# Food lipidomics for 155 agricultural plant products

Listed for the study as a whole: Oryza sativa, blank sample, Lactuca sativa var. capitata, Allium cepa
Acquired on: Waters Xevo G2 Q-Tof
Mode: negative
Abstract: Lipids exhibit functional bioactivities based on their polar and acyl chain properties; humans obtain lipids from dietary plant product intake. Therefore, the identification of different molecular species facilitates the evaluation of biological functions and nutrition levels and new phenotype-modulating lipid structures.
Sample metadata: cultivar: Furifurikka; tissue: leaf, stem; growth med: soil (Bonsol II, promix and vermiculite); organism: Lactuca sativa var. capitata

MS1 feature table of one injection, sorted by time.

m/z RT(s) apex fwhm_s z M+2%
813.389 514 1.9e2 3 - -
127.049 514 1.7e2 2 - -
137.026 514 1.7e2 3 - -
694.446 514 4.3e2 3 - -
123.055 514 2.2e2 2 - -
691.437 514 2.0e2 2 - -
144.882 514 2.9e2 6 - -
734.460 515 1.9e2 2 - -
830.704 515 1.9e2 2 - -
124.049 515 4.2e2 3 - -
829.719 515 2.1e2 2 - -
794.418 515 2.3e2 2 - -
753.424 515 1.8e2 3 - -
106.036 516 2.0e2 2 - -
698.493 516 1.8e2 2 - -
322.719 516 2.8e2 1 - -
673.461 516 2.6e2 2 - -
952.526 516 2.6e2 2 - -
699.491 516 2.8e2 2 - -
696.463 517 6.5e2 5 - -
694.446 517 5.5e2 1 - -
195.810 517 2.2e2 4 - -
769.413 517 2.8e2 3 - -
793.428 517 1.9e2 2 - -
756.441 518 3.2e2 1 - -
734.455 518 1.6e2 2 - -
780.440 518 1.9e2 3 - -
199.805 518 1.8e2 3 - -
937.533 518 5.4e2 3 1 -
673.476 518 4.7e2 3 - -
134.035 518 2.1e2 4 - -
735.457 518 2.1e2 1 - -
106.039 518 1.8e2 3 - -
791.425 519 2.9e2 1 - -
691.444 519 2.4e2 4 - -
136.052 519 2.2e2 2 - -
137.027 519 1.7e2 2 - -
197.807 519 2.8e2 2 - -
951.517 519 2.5e2 2 - -
939.518 520 1.8e2 2 - -
